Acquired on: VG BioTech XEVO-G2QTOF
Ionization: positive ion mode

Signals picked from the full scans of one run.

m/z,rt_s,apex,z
84.042,60,5.9e1,-
201.958,90,1.3e2,-
393.982,90,1.2e2,-
163.040,128,4.9e2,-
163.037,132,2.8e2,-
135.046,132,1.2e2,-
163.038,159,6.9e2,-
448.105,172,7.5e1,-
139.036,173,4.7e1,-
692.179,174,7.4e1,-
559.103,185,1.9e2,-
163.038,204,1.2e3,-
85.063,209,6.3e1,-
650.217,236,4.2e2,-
632.221,236,1.4e2,-
145.026,252,2.2e2,-
177.055,252,6.5e2,-
511.179,279,8.1e1,-
648.210,279,2.4e2,-
632.216,279,2.4e2,1
650.213,281,1.5e2,-
509.166,281,8.8e1,-
122.026,295,1.6e2,-
509.178,302,3.5e2,-
475.169,316,2.2e2,-
512.207,318,8.0e1,-
511.195,319,5.0e2,-
547.202,325,3.6e1,-
545.202,326,3.9e2,-
527.193,326,2.5e2,-
481.188,327,1.4e2,-
491.177,332,6.6e1,-
509.178,334,2.2e2,-
509.192,334,1.2e2,-
438.272,341,4.9e1,-
636.324,343,6.3e2,1
483.202,348,1.8e3,1
1137.366,349,1.5e3,1
512.185,349,7.2e1,-
529.208,349,1.3e3,-
511.199,350,4.5e2,1
1040.414,350,1.8e2,-
609.163,350,1.2e2,-
1119.379,350,6.2e1,-
1039.396,351,2.6e2,-
1021.371,351,1.9e2,-
465.191,351,1.0e2,-
531.200,351,3.4e1,-
1137.340,352,5.0e2,-
530.214,352,3.0e2,-
485.197,356,4.0e1,-
187.076,395,1.6e2,-
509.174,396,1.0e2,-
431.185,396,6.4e1,-
199.116,396,2.6e1,-
493.185,396,1.4e3,1
171.081,396,7.9e1,-
147.082,396,6.1e1,-
97.968,786,7.7e1,-
141.954,791,8.0e1,-
97.970,794,1.5e2,-
